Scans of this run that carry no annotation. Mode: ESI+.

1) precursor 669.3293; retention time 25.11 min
181.026 [11] / 245.093 [4] / 283.109 [5] / 301.156 [8] / 313.119 [12] / 369.182 [76] /
557.206 [39] / 613.268 [100] / 669.330 [41]

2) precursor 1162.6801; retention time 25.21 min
106.898 [12] / 106.979 [8] / 149.120 [10] / 174.951 [9] / 199.169 [100] / 200.172 [39] /
227.200 [97] / 228.203 [46] / 229.946 [10] / 392.482 [8] / 402.942 [8] / 541.449 [9] /
671.318 [11] / 1065.314 [8]

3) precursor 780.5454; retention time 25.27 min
171.084 [38] / 199.124 [5] / 227.172 [100] / 431.286 [5] / 762.456 [4] / 763.579 [52]

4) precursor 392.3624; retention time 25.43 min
113.132 [7] / 149.043 [21] / 150.088 [9] / 251.001 [9] / 252.168 [6] / 262.136 [5] /
279.221 [8] / 280.153 [17] / 308.304 [11] / 333.341 [5] / 334.345 [10] / 336.250 [7] /
374.314 [100] / 375.304 [22]

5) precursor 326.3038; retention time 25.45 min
95.085 [45] / 97.101 [29] / 109.101 [44] / 111.117 [15] / 123.117 [24] / 137.132 [9] /
151.148 [4] / 249.257 [13] / 255.267 [4] / 267.268 [100] / 284.294 [14] / 296.294 [5] /
298.310 [55] / 308.295 [9]

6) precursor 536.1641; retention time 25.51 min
149.045 [52] / 167.055 [15] / 221.084 [10] / 223.063 [10] / 239.095 [6] / 281.051 [62] /
299.061 [100] / 326.965 [5] / 341.017 [8] / 344.976 [22] / 359.028 [17] / 415.036 [44]

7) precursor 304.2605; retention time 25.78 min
84.080 [16] / 124.098 [19] / 135.116 [13] / 149.088 [14] / 177.212 [18] / 190.067 [16] /
192.131 [17] / 201.165 [16] / 206.186 [36] / 240.216 [11] / 246.298 [16] / 248.109 [20] /
286.282 [100] / 287.208 [63]

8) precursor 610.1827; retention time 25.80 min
149.045 [17] / 167.055 [4] / 221.084 [25] / 239.094 [17] / 281.051 [13] / 285.009 [28] /
299.061 [21] / 344.976 [5] / 355.069 [100] / 400.984 [11] / 415.035 [10] / 418.995 [7]

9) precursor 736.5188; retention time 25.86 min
171.110 [39] / 199.185 [4] / 227.193 [100] / 654.498 [7] / 718.627 [9] / 719.607 [70]

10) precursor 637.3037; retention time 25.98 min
337.023 [6] / 393.085 [15] / 469.117 [4] / 525.179 [39] / 581.241 [100] / 637.302 [14]

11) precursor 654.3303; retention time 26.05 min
581.508 [4] / 596.419 [13] / 636.397 [13] / 637.408 [100]

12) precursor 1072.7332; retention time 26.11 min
227.256 [100] / 255.239 [7] / 271.243 [5] / 283.333 [4] / 331.251 [6] / 337.380 [18] /
359.294 [7] / 487.579 [5] / 503.169 [4] / 547.645 [5] / 1011.752 [4] / 1054.723 [6] /
1055.796 [58] / 1072.723 [13]

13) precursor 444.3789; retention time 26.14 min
223.265 [9] / 324.337 [16] / 370.287 [7] / 373.369 [10] / 380.037 [9] / 381.395 [8] /
386.454 [8] / 388.321 [35] / 408.453 [7] / 409.306 [12] / 426.363 [100] / 427.338 [87] /
434.947 [8] / 444.378 [8]

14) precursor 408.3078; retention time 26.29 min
220.180 [17] / 221.202 [99] / 222.183 [18] / 248.209 [9] / 249.196 [33] / 250.219 [100] /
266.209 [74] / 267.224 [9] / 294.199 [6] / 334.407 [9] / 362.362 [70] / 389.413 [26] /
390.390 [29] / 406.376 [15]

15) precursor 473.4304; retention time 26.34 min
244.244 [12] / 311.269 [6] / 347.206 [7] / 361.357 [8] / 413.401 [8] / 415.351 [12] /
416.366 [10] / 417.266 [50] / 429.226 [6] / 437.438 [10] / 438.304 [8] / 445.484 [7] /
455.433 [100] / 456.373 [34]

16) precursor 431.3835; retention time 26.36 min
98.984 [37] / 208.952 [7] / 311.294 [28] / 312.297 [100]

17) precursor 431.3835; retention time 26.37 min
163.111 [7] / 173.087 [21] / 191.086 [8] / 209.102 [16] / 226.194 [9] / 228.205 [15] /
244.118 [97] / 311.321 [76] / 312.309 [100] / 318.952 [14] / 320.900 [22] / 343.061 [9] /
413.342 [21] / 431.389 [7]

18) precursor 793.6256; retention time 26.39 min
563.552 [10] / 587.487 [13] / 606.673 [17] / 608.732 [57] / 652.743 [28] / 661.611 [18] /
695.607 [16] / 703.774 [13] / 707.577 [11] / 733.646 [16] / 735.937 [26] / 757.732 [17] /
775.656 [100] / 776.709 [21]

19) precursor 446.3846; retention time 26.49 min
244.284 [12] / 245.287 [10] / 341.101 [7] / 345.314 [46] / 346.347 [31] / 355.414 [7] /
373.371 [6] / 390.217 [16] / 411.352 [16] / 416.408 [9] / 427.479 [14] / 428.437 [65] /
429.323 [58] / 430.159 [100]

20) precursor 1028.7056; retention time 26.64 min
171.138 [20] / 199.169 [100] / 227.200 [99] / 255.231 [22]

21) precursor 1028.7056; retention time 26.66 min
227.158 [100] / 243.219 [5] / 255.274 [36] / 283.328 [5] / 331.204 [5] / 785.770 [4] /
1010.046 [5] / 1010.749 [7] / 1011.874 [59]

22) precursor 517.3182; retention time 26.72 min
251.111 [8] / 355.192 [10] / 356.376 [13] / 377.262 [39] / 385.308 [8] / 391.394 [42] /
443.375 [10] / 457.383 [15] / 459.434 [15] / 461.455 [11] / 473.461 [10] / 485.509 [10] /
499.484 [100] / 500.437 [14]

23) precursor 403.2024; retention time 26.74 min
291.062 [5] / 329.195 [6] / 347.159 [100] / 385.360 [14]

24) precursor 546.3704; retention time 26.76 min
455.366 [7] / 459.290 [17] / 485.465 [4] / 487.382 [20] / 510.253 [9] / 511.412 [12] /
527.501 [9] / 528.476 [37] / 529.418 [100] / 537.257 [5]

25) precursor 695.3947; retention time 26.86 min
102.128 [100] / 184.073 [5] / 353.187 [9] / 581.278 [20] / 637.340 [59]

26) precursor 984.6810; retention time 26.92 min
199.098 [19] / 227.118 [100] / 271.221 [4] / 331.276 [5] / 337.341 [8] / 359.236 [5] /
459.272 [6] / 487.395 [5] / 531.505 [4] / 966.648 [5] / 967.748 [45]

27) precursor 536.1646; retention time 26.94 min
104.107 [7] / 149.045 [56] / 167.055 [16] / 221.084 [11] / 223.063 [10] / 239.094 [6] /
281.051 [60] / 299.061 [100] / 326.965 [5] / 341.017 [8] / 344.976 [26] / 359.028 [15] /
415.036 [37]

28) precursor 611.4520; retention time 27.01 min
149.045 [14] / 221.084 [21] / 222.084 [10] / 239.094 [14] / 240.095 [7] / 281.050 [9] /
285.009 [15] / 286.009 [9] / 299.061 [14] / 300.061 [12] / 355.069 [68] / 356.069 [100] /
401.984 [8] / 416.036 [13]

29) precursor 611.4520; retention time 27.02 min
355.113 [39] / 356.108 [58] / 357.137 [7] / 372.116 [4] / 526.417 [4] / 578.201 [5] /
593.717 [9] / 594.554 [100]

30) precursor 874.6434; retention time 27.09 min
311.275 [73] / 443.464 [5] / 689.740 [10] / 857.651 [100]

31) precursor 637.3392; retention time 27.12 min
165.031 [15] / 241.062 [8] / 297.125 [12] / 337.024 [10] / 353.188 [100] / 393.086 [26] /
469.115 [6] / 525.172 [41] / 525.237 [16] / 581.228 [91] / 581.301 [58]

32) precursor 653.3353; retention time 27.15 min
367.287 [6] / 385.345 [5] / 447.337 [6] / 594.540 [12] / 595.596 [5] / 597.383 [100] /
621.430 [6]

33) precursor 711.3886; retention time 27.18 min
575.017 [9] / 613.578 [26] / 637.422 [51] / 638.479 [25] / 650.591 [8] / 651.508 [23] /
652.625 [19] / 653.442 [100] / 674.810 [9] / 675.750 [10] / 679.668 [9] / 692.681 [12] /
693.568 [40] / 694.628 [10]

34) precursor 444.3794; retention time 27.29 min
318.207 [48] / 325.398 [9] / 381.188 [14] / 384.308 [20] / 385.390 [7] / 386.465 [15] /
388.356 [24] / 408.413 [7] / 409.372 [17] / 412.400 [7] / 425.805 [10] / 426.440 [74] /
427.349 [100] / 436.040 [13]

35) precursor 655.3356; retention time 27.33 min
161.036 [1] / 312.142 [1] / 337.192 [1] / 338.196 [2] / 354.190 [2] / 367.203 [3] /
368.206 [5] / 369.209 [3] / 448.172 [3] / 449.174 [3] / 598.276 [6] / 599.280 [20] /
623.316 [2] / 655.342 [100]

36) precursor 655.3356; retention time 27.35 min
598.421 [17] / 599.401 [11] / 637.802 [7] / 638.425 [100]

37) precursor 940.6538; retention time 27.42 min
199.074 [38] / 227.173 [100] / 340.070 [5] / 566.225 [43] / 567.282 [4] / 584.191 [7] /
923.621 [30]

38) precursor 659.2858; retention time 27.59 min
227.248 [11] / 255.235 [10] / 341.352 [8] / 377.838 [9] / 524.879 [19] / 568.292 [9] /
585.408 [9] / 598.358 [10] / 601.586 [8] / 610.366 [28] / 640.738 [16] / 641.553 [48] /
642.554 [20] / 651.043 [100]

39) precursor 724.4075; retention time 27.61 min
309.342 [12] / 625.722 [70] / 626.711 [53] / 637.510 [28] / 663.528 [14] / 664.565 [13] /
665.538 [32] / 666.598 [33] / 688.719 [13] / 689.576 [21] / 705.742 [27] / 706.659 [100] /
707.734 [59] / 715.828 [19]

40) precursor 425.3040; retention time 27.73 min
140.082 [6] / 211.096 [20] / 267.157 [50] / 303.258 [5] / 321.236 [17] / 323.243 [100] /
341.267 [5] / 351.403 [6] / 369.272 [35] / 381.341 [43] / 397.342 [15] / 406.368 [7] /
407.371 [52] / 408.400 [6]

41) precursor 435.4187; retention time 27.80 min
109.109 [10] / 123.097 [6] / 151.118 [17] / 191.149 [5] / 193.187 [6] / 233.225 [5] /
275.256 [5] / 293.334 [5] / 323.024 [10] / 378.340 [6] / 379.314 [8] / 399.418 [9] /
417.451 [100] / 435.413 [6]

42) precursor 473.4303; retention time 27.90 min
237.166 [8] / 347.339 [18] / 362.353 [19] / 367.385 [10] / 399.395 [10] / 413.416 [8] /
415.291 [13] / 417.271 [39] / 429.382 [7] / 437.297 [9] / 455.423 [100] / 456.430 [34] /
465.054 [13] / 473.430 [32]

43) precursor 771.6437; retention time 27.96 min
184.130 [23] / 445.539 [19] / 630.616 [18] / 656.544 [20] / 659.649 [22] / 673.578 [94] /
686.427 [27] / 711.557 [19] / 712.633 [28] / 724.783 [20] / 736.078 [36] / 739.880 [22] /
753.673 [100] / 754.704 [89]

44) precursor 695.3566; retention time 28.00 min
102.128 [100] / 106.897 [6] / 181.025 [7] / 184.073 [54] / 311.295 [38] / 312.297 [17] /
369.182 [20] / 425.183 [12] / 481.249 [22] / 499.260 [39] / 537.311 [17] / 555.320 [29] /
593.380 [8] / 639.313 [11]

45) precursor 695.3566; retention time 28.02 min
311.310 [44] / 537.450 [21] / 583.375 [18] / 593.463 [75] / 597.686 [18] / 621.539 [16] /
635.614 [18] / 637.450 [34] / 639.428 [100] / 660.630 [19] / 663.398 [21] / 676.599 [32] /
677.529 [96] / 678.648 [30]

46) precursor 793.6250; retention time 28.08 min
184.139 [20] / 392.447 [20] / 553.417 [22] / 572.617 [20] / 601.659 [24] / 607.745 [37] /
608.694 [82] / 695.633 [39] / 733.804 [31] / 735.715 [27] / 757.739 [33] / 761.828 [46] /
775.765 [100] / 776.668 [36]

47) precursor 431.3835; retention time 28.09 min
98.984 [100] / 109.101 [6] / 149.059 [4] / 208.953 [23] / 210.949 [11] / 311.293 [5] /
312.297 [21] / 343.013 [5] / 361.025 [12]

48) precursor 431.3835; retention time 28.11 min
163.103 [12] / 173.097 [18] / 181.091 [8] / 198.108 [11] / 209.092 [14] / 211.101 [8] /
227.117 [14] / 228.140 [51] / 244.112 [100] / 312.294 [10] / 318.961 [16] / 320.913 [36] /
342.997 [12] / 413.362 [30]

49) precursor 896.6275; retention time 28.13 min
199.142 [54] / 227.166 [100] / 459.343 [6] / 487.459 [5] / 879.684 [29]

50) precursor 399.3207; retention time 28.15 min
128.990 [5] / 199.104 [13] / 255.197 [38] / 273.141 [10] / 287.217 [6] / 299.186 [100] /
315.260 [7] / 339.272 [8] / 343.236 [30] / 353.329 [11] / 363.421 [5] / 371.368 [13] /
381.358 [58] / 382.333 [37]

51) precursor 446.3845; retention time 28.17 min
229.178 [8] / 297.276 [9] / 317.276 [12] / 320.338 [12] / 329.341 [8] / 373.271 [28] /
386.360 [7] / 388.366 [6] / 390.373 [8] / 410.773 [8] / 411.376 [11] / 428.516 [51] /
429.454 [60] / 430.154 [100]

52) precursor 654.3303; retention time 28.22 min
582.443 [6] / 596.460 [31] / 598.368 [16] / 636.744 [14] / 637.375 [100]

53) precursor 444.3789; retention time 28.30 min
165.145 [9] / 196.150 [8] / 205.174 [18] / 223.185 [45] / 224.214 [28] / 300.323 [39] /
311.304 [37] / 318.240 [19] / 384.701 [9] / 388.389 [100] / 402.181 [13] / 409.272 [10] /
426.479 [69] / 427.299 [95]

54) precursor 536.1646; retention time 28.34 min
149.045 [54] / 167.055 [15] / 221.084 [11] / 223.063 [10] / 239.094 [6] / 281.051 [58] /
299.061 [100] / 326.964 [5] / 341.017 [9] / 344.976 [20] / 359.028 [15] / 415.036 [46] /
507.456 [6]

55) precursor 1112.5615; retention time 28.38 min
99.044 [5] / 180.858 [4] / 199.132 [17] / 213.148 [42] / 260.899 [4] / 309.278 [100] /
357.708 [4] / 780.624 [6] / 837.598 [6] / 958.647 [5] / 1027.032 [5] / 1034.778 [5] /
1085.523 [5] / 1085.792 [5]

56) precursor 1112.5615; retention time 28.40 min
309.249 [100] / 335.285 [6] / 417.453 [9] / 441.687 [7] / 503.344 [7] / 719.452 [7] /
743.745 [10] / 909.628 [14] / 1031.942 [9] / 1033.811 [7] / 1063.276 [15] / 1063.881 [15] /
1095.177 [13] / 1095.964 [21]

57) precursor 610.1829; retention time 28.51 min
149.045 [16] / 171.138 [16] / 221.084 [26] / 227.200 [13] / 228.204 [10] / 239.094 [16] /
281.051 [13] / 285.009 [29] / 299.061 [22] / 307.188 [9] / 355.069 [100] / 400.984 [10] /
415.036 [9] / 526.363 [8]

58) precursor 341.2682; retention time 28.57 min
117.075 [8] / 229.112 [11] / 267.266 [40] / 281.262 [14] / 285.267 [8] / 299.304 [10] /
305.372 [11] / 309.256 [7] / 313.351 [7] / 323.324 [100] / 324.348 [5]

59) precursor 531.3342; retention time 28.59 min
309.161 [17] / 377.302 [7] / 401.187 [4] / 419.198 [8] / 441.255 [11] / 443.232 [6] /
446.358 [12] / 475.260 [100]

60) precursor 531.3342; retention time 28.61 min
419.455 [4] / 441.356 [7] / 446.488 [11] / 471.312 [4] / 475.310 [100] / 513.500 [15]

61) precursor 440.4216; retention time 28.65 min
352.371 [4] / 380.259 [5] / 382.376 [60] / 384.302 [8] / 394.450 [6] / 404.399 [11] /
405.445 [9] / 421.501 [17] / 422.420 [100] / 423.349 [49] / 440.426 [29]

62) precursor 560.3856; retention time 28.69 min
448.481 [25] / 473.378 [49] / 487.390 [10] / 497.415 [12] / 500.479 [16] / 501.435 [12] /
502.418 [28] / 515.796 [10] / 524.801 [10] / 525.569 [18] / 541.694 [37] / 542.533 [100] /
543.410 [91] / 551.621 [19]

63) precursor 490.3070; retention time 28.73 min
371.354 [5] / 377.410 [8] / 378.371 [6] / 399.278 [5] / 416.407 [5] / 429.405 [4] /
432.414 [5] / 434.419 [12] / 454.467 [7] / 455.367 [15] / 458.478 [4] / 471.517 [7] /
472.413 [100] / 473.475 [41]

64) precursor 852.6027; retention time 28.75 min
199.109 [58] / 227.151 [100] / 459.333 [5] / 487.365 [4] / 834.650 [4] / 835.659 [31]

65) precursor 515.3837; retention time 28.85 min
389.394 [10] / 402.416 [7] / 403.335 [10] / 441.394 [12] / 455.350 [20] / 456.550 [8] /
457.556 [25] / 459.373 [54] / 471.425 [9] / 473.461 [17] / 479.479 [11] / 483.492 [8] /
497.418 [100] / 498.459 [50]

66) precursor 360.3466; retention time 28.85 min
97.065 [6] / 97.101 [4] / 115.075 [11] / 191.106 [100] / 192.109 [54] / 304.080 [11] /
342.278 [51]

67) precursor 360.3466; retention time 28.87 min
85.086 [25] / 97.075 [17] / 99.090 [9] / 109.143 [5] / 115.053 [100] / 151.199 [5] /
191.099 [15] / 192.140 [6] / 263.066 [7] / 305.111 [69] / 307.132 [11] / 319.133 [11] /
342.353 [19] / 343.332 [27]

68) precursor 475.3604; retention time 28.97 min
195.138 [6] / 196.141 [4] / 306.097 [5] / 307.099 [5] / 361.156 [5] / 362.159 [27] /
363.162 [44] / 418.221 [26] / 419.225 [100] / 475.363 [9]

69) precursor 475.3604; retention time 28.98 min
417.302 [12] / 418.309 [70] / 419.281 [100] / 419.979 [7] / 457.527 [13] / 458.406 [90]

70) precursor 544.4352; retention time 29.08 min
309.315 [17] / 355.395 [10] / 383.393 [10] / 430.488 [10] / 431.480 [17] / 484.440 [12] /
485.376 [12] / 486.515 [16] / 498.488 [7] / 509.175 [24] / 512.456 [24] / 526.362 [71] /
527.456 [100] / 544.436 [34]

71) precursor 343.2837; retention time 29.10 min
95.085 [4] / 109.101 [4] / 123.116 [6] / 149.059 [8] / 217.157 [5] / 282.315 [10] /
283.318 [69] / 299.313 [7] / 301.328 [6] / 324.326 [5] / 325.259 [4] / 325.329 [100]

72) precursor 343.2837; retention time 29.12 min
101.059 [9] / 119.021 [21] / 231.133 [50] / 243.165 [6] / 255.122 [6] / 283.356 [9] /
287.247 [7] / 297.365 [4] / 299.175 [7] / 324.355 [14] / 325.378 [100] / 326.334 [6]

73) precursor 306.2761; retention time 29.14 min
151.089 [11] / 165.136 [14] / 166.141 [62] / 179.182 [32] / 180.216 [17] / 208.213 [16] /
222.215 [18] / 250.235 [25] / 251.082 [9] / 252.135 [36] / 264.163 [31] / 271.266 [10] /
288.313 [100] / 289.155 [60]

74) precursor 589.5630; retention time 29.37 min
306.308 [81] / 311.300 [57] / 391.301 [10] / 458.492 [16] / 459.388 [9] / 473.492 [9] /
477.568 [11] / 502.517 [49] / 515.349 [9] / 529.452 [22] / 531.496 [41] / 553.880 [9] /
571.432 [100] / 572.488 [47]

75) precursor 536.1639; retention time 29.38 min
149.045 [51] / 167.055 [13] / 221.084 [11] / 223.063 [10] / 239.094 [6] / 281.051 [59] /
299.061 [100] / 326.965 [5] / 341.017 [9] / 344.976 [21] / 359.028 [15] / 415.036 [47]

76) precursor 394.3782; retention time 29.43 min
109.118 [5] / 123.146 [6] / 151.199 [10] / 152.148 [4] / 155.038 [4] / 156.133 [5] /
296.366 [7] / 320.307 [5] / 334.158 [6] / 338.280 [5] / 352.431 [12] / 376.413 [100] /
377.365 [72] / 378.257 [5]

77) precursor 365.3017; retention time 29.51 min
123.066 [5] / 297.167 [28] / 307.271 [11] / 323.386 [4] / 329.338 [7] / 333.358 [100] /
347.342 [49]

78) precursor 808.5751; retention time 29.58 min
199.113 [66] / 227.183 [100] / 487.387 [5] / 790.641 [6] / 791.654 [35]

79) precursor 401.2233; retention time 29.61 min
289.098 [2] / 311.294 [5] / 312.297 [1] / 345.161 [24] / 401.223 [100]

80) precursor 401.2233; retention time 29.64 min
311.277 [19] / 312.302 [5] / 345.171 [100] / 346.169 [6] / 355.391 [4] / 382.358 [13] /
383.309 [34] / 384.292 [7]

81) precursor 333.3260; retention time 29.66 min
109.106 [17] / 123.025 [21] / 135.157 [22] / 137.108 [14] / 149.109 [12] / 151.160 [17] /
165.107 [19] / 189.184 [18] / 207.152 [20] / 245.143 [12] / 263.282 [12] / 277.255 [15] /
315.255 [100] / 316.106 [13]

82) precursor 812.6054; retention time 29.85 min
120.966 [9] / 171.138 [26] / 184.073 [8] / 199.169 [99] / 207.998 [27] / 227.200 [100] /
255.231 [25] / 605.548 [4]

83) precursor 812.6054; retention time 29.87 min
171.187 [5] / 199.081 [69] / 207.945 [30] / 227.154 [100] / 255.182 [33] / 331.244 [4] /
605.638 [29] / 627.587 [50] / 714.694 [12] / 725.561 [33] / 753.602 [5] / 794.559 [13] /
795.753 [8]

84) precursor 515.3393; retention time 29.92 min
347.141 [5] / 385.193 [4] / 403.203 [21] / 441.255 [35] / 459.265 [100]

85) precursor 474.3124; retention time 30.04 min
325.362 [38] / 362.250 [9] / 417.340 [8] / 418.339 [100] / 457.423 [91]

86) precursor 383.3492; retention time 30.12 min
109.057 [80] / 127.034 [53] / 155.168 [5] / 183.171 [6] / 309.122 [5] / 323.213 [9] /
327.284 [9] / 337.308 [6] / 341.354 [10] / 347.336 [8] / 354.407 [98] / 355.354 [78] /
365.335 [100] / 366.236 [14]

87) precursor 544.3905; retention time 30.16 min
227.251 [18] / 355.433 [14] / 383.410 [18] / 430.687 [11] / 457.309 [77] / 484.414 [16] /
486.431 [14] / 487.404 [20] / 488.389 [43] / 499.487 [16] / 509.403 [32] / 525.577 [26] /
526.492 [100] / 527.373 [72]

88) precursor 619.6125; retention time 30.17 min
184.073 [100] / 507.397 [5] / 559.466 [4]

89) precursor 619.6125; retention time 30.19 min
184.035 [14] / 293.367 [5] / 310.318 [100] / 475.414 [5] / 507.587 [5] / 559.550 [10] /
561.545 [5] / 601.620 [22] / 602.547 [6]

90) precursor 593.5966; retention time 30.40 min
284.268 [100] / 310.326 [14] / 510.486 [6] / 519.502 [4] / 533.469 [7] / 535.573 [6] /
575.554 [24] / 576.438 [8] / 584.961 [12] / 585.620 [8]

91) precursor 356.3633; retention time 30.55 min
100.076 [7] / 282.316 [6] / 286.009 [8] / 295.299 [84] / 296.330 [9] / 310.310 [4] /
310.345 [10] / 338.341 [100]

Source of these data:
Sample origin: Homo sapiens
Acquired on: LTQ Orbitrap Velos
Preparation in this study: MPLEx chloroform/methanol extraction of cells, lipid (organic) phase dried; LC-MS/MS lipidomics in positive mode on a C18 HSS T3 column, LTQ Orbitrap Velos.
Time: 48 h
Material: primary lung fibroblasts
Method: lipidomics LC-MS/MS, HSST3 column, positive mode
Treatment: mock infection (control)
Study: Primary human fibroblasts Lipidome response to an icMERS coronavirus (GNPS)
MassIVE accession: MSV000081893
